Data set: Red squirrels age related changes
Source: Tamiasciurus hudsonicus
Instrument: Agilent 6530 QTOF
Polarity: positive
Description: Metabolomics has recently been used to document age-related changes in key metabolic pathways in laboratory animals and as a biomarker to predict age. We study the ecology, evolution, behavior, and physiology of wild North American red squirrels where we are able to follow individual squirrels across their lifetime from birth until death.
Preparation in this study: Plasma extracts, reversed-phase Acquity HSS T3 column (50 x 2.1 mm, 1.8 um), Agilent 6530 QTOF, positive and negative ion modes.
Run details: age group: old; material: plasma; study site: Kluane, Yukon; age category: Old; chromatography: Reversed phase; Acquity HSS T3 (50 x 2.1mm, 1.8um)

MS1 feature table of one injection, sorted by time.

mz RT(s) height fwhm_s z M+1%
158.962 25 2.9e3 5 - -
143.960 30 7.5e3 3 - -
184.986 30 5.9e3 3 - -
153.034 30 3.1e3 3 - -
139.966 30 3.1e3 2 - -
99.972 30 2.9e3 3 - -
130.087 31 1.1e4 3 - -
116.071 31 8.7e3 3 - -
115.087 31 4.9e3 3 - -
203.222 32 3.6e3 2 - -
169.095 32 6.1e3 3 - -
177.061 32 6.0e3 4 - -
155.079 32 4.5e3 3 - -
327.051 33 7.9e3 4 - -
313.037 33 5.1e3 3 - -
608.876 33 3.9e3 2 - -
531.014 33 3.8e3 3 - -
516.998 33 3.5e3 3 - -
463.026 33 3.0e3 3 - -
446.888 33 1.7e4 3 - -
736.856 33 1.5e4 2 1 14
940.818 33 1.2e4 2 - -
514.875 33 8.3e3 2 - -
668.868 33 8.1e3 2 - -
582.862 33 7.5e3 2 - -
744.846 33 7.4e3 2 - -
812.831 33 6.7e3 2 - -
975.311 33 4.8e3 2 - -
948.805 33 4.7e3 2 - -
941.317 33 3.6e3 2 - -
378.900 34 1.4e4 3 - -
174.938 34 7.2e3 3 - -
106.951 34 6.8e3 3 - -
310.913 34 5.4e3 3 - -
488.873 34 1.9e4 3 - -
760.819 34 1.7e4 3 - -
191.076 34 1.0e4 4 - -
354.895 34 8.5e3 2 - -
284.910 34 6.0e3 2 - -
410.855 35 1.3e4 2 - -
402.825 35 9.9e3 2 - -
342.869 35 9.6e3 2 - -
412.853 35 9.5e3 2 - -
234.894 35 6.8e3 2 - -
468.815 35 6.2e3 2 - -
538.798 35 5.4e3 2 - -
148.935 35 5.4e3 3 - -
606.787 35 4.7e3 2 - -
400.826 35 9.1e3 2 - -
211.141 35 9.0e3 3 - -
274.881 35 6.7e3 3 - -
200.041 35 6.1e3 4 - -
528.769 35 5.5e3 2 - -
332.840 35 5.0e3 2 - -
276.879 35 3.9e3 2 - -
224.865 35 3.7e3 3 - -
120.003 35 3.1e3 3 - -
208.891 36 1.7e4 3 - -
197.101 36 9.2e3 2 - -
392.795 36 7.1e3 2 - -
450.754 36 5.0e3 2 - -
222.868 36 4.4e3 3 - -
96.922 36 1.0e4 3 - -
382.767 36 6.1e3 2 - -
324.808 36 6.0e3 2 - -
98.919 36 4.5e3 3 - -
322.811 36 4.2e3 2 - -
384.763 36 4.2e3 2 - -
782.442 37 5.0e3 2 - -
221.021 37 4.8e3 5 - -
844.590 37 3.2e3 3 - -
670.707 37 2.9e3 3 - -
846.587 37 2.9e3 3 - -
220.044 38 8.0e3 3 - -
235.144 38 8.0e3 2 - -
59.057 38 3.1e3 3 - -
145.028 39 8.3e3 2 - -
241.081 39 8.1e3 3 - -
114.047 39 5.8e3 3 - -
85.011 39 5.2e3 3 - -
325.091 39 5.0e3 2 - -
127.019 39 4.9e3 3 - -
183.064 39 4.9e3 2 - -
163.039 39 4.0e3 2 - -
320.111 39 3.0e3 3 - -
136.028 39 1.6e4 3 - -
90.037 39 1.3e4 3 - -
97.009 39 3.1e3 3 - -
129.043 39 2.9e3 3 - -
133.059 40 1.4e4 2 - -
320.209 40 1.3e4 2 - -
181.010 40 9.8e3 3 - -
250.138 40 6.0e3 2 - -
176.021 40 5.1e3 2 - -
229.147 42 6.3e3 3 - -
76.071 42 5.8e3 3 - -
131.085 42 4.1e3 6 - -
198.857 42 3.4e3 5 - -
400.066 42 3.0e3 3 - -
156.037 42 4.5e3 5 - -
193.149 43 1.8e4 4 - -
249.151 43 1.8e4 4 - -
191.032 43 6.5e3 5 - -
132.983 43 1.8e4 4 - -
190.987 43 1.4e4 4 - -
178.117 43 4.8e3 3 1 18
212.971 44 3.2e3 4 - -
114.063 44 2.9e3 13 - -
215.014 46 3.5e3 5 - -
157.010 48 4.6e3 7 - -
236.148 48 3.7e3 8 - -
125.985 49 3.5e3 7 - -
286.121 51 9.8e3 5 1 15
135.004 52 1.6e4 9 - -
219.021 52 5.3e3 13 - -
173.053 52 3.6e3 4 - -
164.920 52 3.1e3 14 - -
55.054 53 1.4e4 6 - -
219.097 53 7.3e3 5 - -
155.041 53 6.5e3 6 - -
254.124 53 5.7e3 5 - -
174.040 53 4.7e3 6 - -
115.050 54 3.5e3 9 - -
144.101 54 6.3e3 7 - -
190.993 55 4.2e3 7 - -
142.939 55 4.0e3 17 - -
213.059 55 2.8e3 4 - -
84.044 56 1.1e4 5 - -
189.123 56 6.9e3 5 - -
139.049 56 8.6e3 5 - -
267.059 56 7.4e3 7 1 19
245.077 56 5.2e3 8 - -
186.110 56 4.6e3 4 - -
84.080 57 9.4e3 5 - -
173.043 58 6.4e3 5 - -
233.982 59 9.6e3 13 - -
91.039 59 6.1e3 11 - -
298.084 59 4.1e3 6 - -
160.096 59 1.3e4 4 1 12
172.040 59 1.2e4 14 - -
56.050 59 5.9e3 6 - -
123.044 59 5.5e3 4 - -
63.044 59 4.0e3 11 - -
231.097 60 1.7e4 5 - -
318.120 60 1.3e4 12 1 21
175.000 60 1.0e4 19 - -
102.055 60 4.5e3 7 - -
286.098 60 4.4e3 4 1 23
205.032 60 1.3e4 13 - -
185.985 60 3.5e3 14 - -
169.037 61 1.2e4 6 - -
280.137 61 3.2e3 7 1 17
233.010 62 6.6e3 5 - -
110.012 62 5.5e3 14 - -
263.197 62 2.9e3 7 1 20
116.104 62 3.4e3 11 - -
128.106 62 3.1e3 9 - -
291.228 63 1.1e4 4 1 21
215.018 64 2.9e3 6 - -
295.067 66 1.9e4 13 1 17
143.034 67 3.0e3 17 - -
404.176 67 1.2e4 6 1 25
125.022 68 6.0e3 6 - -
202.109 68 3.2e3 7 - -
139.051 71 7.4e3 9 - -
213.983 72 3.5e3 5 - -
152.034 73 1.4e4 6 - -
84.045 73 7.6e3 6 - -
148.097 74 4.3e3 11 - -
405.123 74 4.0e3 6 - -
107.071 74 3.9e3 13 - -
204.123 74 3.8e3 4 - -
290.136 75 6.0e3 6 - -
383.140 75 4.2e3 6 1 31
154.046 77 8.4e3 11 - -
145.097 77 4.2e3 7 - -
88.040 78 6.9e3 11 - -
167.077 78 5.9e3 7 - -
197.991 78 3.2e3 4 - -
204.127 79 6.9e3 4 - -
258.118 80 4.8e3 6 - -
123.044 80 1.2e4 7 1 10
363.154 80 3.5e3 4 1 27
101.024 81 1.1e4 13 - -
147.043 81 8.1e3 6 - -
147.074 81 7.0e3 7 - -
119.049 81 6.3e3 7 - -
275.007 81 3.1e3 6 - -
270.092 81 3.0e3 22 - -
220.038 81 2.8e3 6 - -
213.980 81 4.9e3 13 - -
188.127 81 4.7e3 17 - -
307.045 82 8.5e3 9 - -
292.077 82 4.5e3 5 - -
141.016 82 4.5e3 14 - -
229.154 82 8.8e3 34 - -
233.011 82 6.1e3 4 - -
223.086 82 4.2e3 10 - -
267.058 83 1.1e4 8 1 12
125.987 83 5.9e3 21 - -
172.977 83 4.5e3 19 1 12
141.959 83 1.0e4 25 - -
245.076 83 7.9e3 7 1 18
221.091 84 6.0e3 10 1 24
298.084 85 1.1e4 7 1 14
200.000 86 3.4e3 12 - -
127.036 87 1.2e4 10 - -
292.079 87 3.1e3 5 - -
233.061 88 6.8e3 10 - -
149.019 88 3.6e3 9 - -
76.040 88 3.2e3 4 - -
247.050 88 5.0e3 10 - -
263.021 88 4.2e3 10 - -
337.109 88 3.6e3 8 - -
115.024 89 3.9e3 8 - -
351.097 89 5.2e3 9 1 18
69.070 90 7.9e3 10 - -
124.029 90 5.0e3 9 - -
186.112 91 2.8e3 5 - -
176.066 92 6.7e3 9 - -
432.237 93 3.6e3 10 1 29
231.084 95 1.6e4 13 - -
340.196 96 3.0e3 8 - -
307.045 97 1.2e4 15 1 15
278.126 98 3.2e3 5 - -
129.063 101 3.3e3 6 - -
164.074 103 9.8e3 7 - -
105.529 103 4.2e3 6 - -
126.040 103 3.3e3 7 - -
150.051 103 3.5e3 6 2 16
130.069 104 7.7e3 6 - -
222.085 104 3.7e3 3 - -
175.048 104 1.2e4 12 - -
194.117 105 3.0e3 51 - -
72.081 105 3.2e3 35 - -
221.092 109 1.3e4 10 1 17
203.078 109 8.4e3 9 - -
189.008 109 3.0e3 9 - -
205.075 110 4.6e3 10 1 18
293.244 110 3.1e3 10 - -
154.064 110 5.7e3 7 1 21
443.128 111 4.1e3 13 1 23
136.041 111 3.7e3 3 - -
152.057 112 1.0e4 5 - -
537.170 113 1.4e4 4 1 26
294.155 113 6.3e3 13 1 22
428.263 114 4.3e3 6 1 28
211.087 114 4.0e3 8 - -
214.636 115 5.7e3 6 2 21
58.066 115 3.5e3 9 - -
145.036 115 3.3e3 4 - -
262.165 121 8.3e3 7 1 14
177.079 122 2.9e3 5 - -
212.091 123 4.2e3 7 1 18
97.969 124 3.0e3 48 - -
220.100 125 3.6e3 10 - -
144.065 126 8.3e3 9 - -
166.048 126 3.2e3 9 - -
258.120 126 6.6e3 7 - -
115.039 127 3.0e3 9 - -
139.038 128 5.1e3 9 - -
147.071 128 3.2e3 9 - -
99.044 128 2.7e3 8 - -
252.123 129 5.6e3 7 1 24
271.093 131 3.0e3 9 - -
231.072 134 3.8e3 8 - -
172.977 134 7.6e3 48 - -
136.075 134 5.3e3 9 - -
94.066 134 5.2e3 9 - -
163.086 135 3.5e3 9 - -
289.090 136 3.9e3 14 - -
101.060 137 2.8e3 8 - -
322.122 138 1.1e4 7 1 22
126.974 139 3.1e3 47 - -
151.096 140 4.2e3 10 - -
203.055 140 2.8e3 12 - -
142.965 143 2.8e3 38 - -
125.986 143 1.6e4 47 - -
84.960 144 5.6e3 40 - -
182.985 144 4.8e3 28 - -
272.136 145 8.2e3 9 1 15
158.003 146 4.5e3 48 - -
245.150 147 3.5e3 14 - -
209.014 151 7.3e3 8 - -
247.093 153 3.0e3 6 - -
103.023 154 7.9e3 7 1 12
131.016 155 1.9e4 8 - -
146.081 155 8.7e3 7 1 12
210.015 155 2.9e3 7 - -
237.053 156 3.4e3 8 1 26
298.080 156 3.2e3 5 - -
239.047 156 7.5e3 8 - -
84.930 157 5.1e3 8 - -
118.086 161 5.0e3 59 - -
86.097 161 3.1e3 30 - -
158.003 163 4.6e3 27 - -
142.965 163 3.0e3 62 - -
202.143 164 1.0e4 7 1 18
223.086 164 3.2e3 7 - -
364.132 164 3.2e3 6 - -
230.096 165 3.7e3 10 - -
127.049 170 3.5e3 11 - -
366.126 171 7.2e3 7 1 18
250.093 173 4.0e3 6 1 23
225.043 174 7.7e3 10 - -
207.033 174 4.7e3 6 1 11
135.013 174 4.5e3 10 - -
242.071 174 3.9e3 11 - -
132.000 174 3.0e3 12 - -
185.078 181 8.5e3 7 1 12
127.075 181 3.7e3 7 - -
221.092 181 3.2e3 12 - -
180.063 183 5.4e3 6 - -
158.081 183 4.0e3 8 - -
207.088 183 4.0e3 10 - -
141.052 184 4.3e3 13 - -
144.101 185 3.0e3 7 - -
382.180 189 9.5e3 6 1 25
141.959 190 1.9e4 163 - -
171.063 191 4.4e3 8 - -
178.092 193 4.0e3 5 - -
200.072 193 6.1e3 6 - -
182.985 197 5.1e3 61 - -
166.084 199 9.0e3 8 - -
144.101 199 5.4e3 8 - -
97.969 199 3.0e3 61 - -
158.003 201 4.5e3 25 - -
461.210 203 4.9e3 3 1 22
129.536 203 3.6e3 7 - -
150.052 204 3.0e3 5 - -
216.066 204 3.8e3 6 - -
261.103 210 5.2e3 6 - -
157.084 212 1.2e4 6 - -
100.113 214 6.8e3 5 1 11
169.047 217 1.9e4 7 - -
237.123 217 4.7e3 7 - -
255.134 218 4.7e3 7 - -
101.060 218 3.6e3 8 - -
277.116 218 3.0e3 3 - -
195.123 219 3.3e3 8 - -
217.105 220 1.3e4 8 - -
129.055 220 9.0e3 8 - -
111.044 220 5.9e3 7 1 10
147.060 221 9.1e3 7 1 11
161.085 221 8.5e3 7 1 14
132.085 221 7.8e3 6 - -
133.079 221 5.6e3 6 1 13
197.128 221 4.5e3 6 1 19
131.064 221 3.9e3 8 - -
159.091 221 1.4e4 7 - -
146.061 221 1.2e4 6 - -
144.079 221 5.3e3 7 - -
145.078 221 4.1e3 7 - -
143.070 221 3.9e3 7 - -
130.064 222 5.2e3 7 - -
118.079 222 4.1e3 4 - -
433.165 222 3.8e3 7 1 33
243.054 222 3.4e3 8 - -
382.179 223 3.8e3 5 1 20
384.116 225 3.3e3 4 1 21
312.131 225 3.2e3 8 - -
304.176 229 5.2e3 8 1 26
272.136 230 5.4e3 7 1 18
139.073 231 1.6e4 5 1 8
197.128 233 4.1e3 5 - -
59.050 233 3.2e3 5 - -
205.047 235 4.0e3 4 1 14
118.086 236 4.8e3 53 - -
137.060 237 8.2e3 7 1 12
313.093 237 3.6e3 6 1 28
136.061 237 3.0e3 6 - -
115.075 239 3.8e3 6 - -
155.068 239 2.9e3 6 - -
180.064 242 8.8e3 6 - -
158.082 242 8.6e3 6 - -
272.136 242 7.3e3 6 1 16
83.050 242 5.3e3 5 - -
309.062 246 4.8e3 8 - -
153.054 246 2.8e3 5 - -
244.155 249 1.6e4 6 1 16
182.081 249 3.2e3 6 - -
214.051 251 1.1e4 7 - -
174.058 251 3.0e3 7 - -
192.069 251 9.2e3 7 1 12
181.083 251 6.1e3 5 - -
144.065 251 2.8e3 8 - -
187.094 254 6.3e3 5 - -
202.099 255 2.8e3 5 - -
236.129 256 1.2e4 5 1 18
224.096 260 5.0e3 5 - -
160.097 263 4.5e3 8 - -
182.079 263 4.3e3 11 - -
220.120 263 3.2e3 4 - -
196.097 265 5.6e3 5 - -
211.060 265 4.5e3 7 - -
157.084 268 6.3e3 6 - -
146.064 269 3.9e3 5 - -
226.017 269 3.4e3 7 1 20
225.103 270 8.8e3 4 - -
210.045 271 4.6e3 8 - -
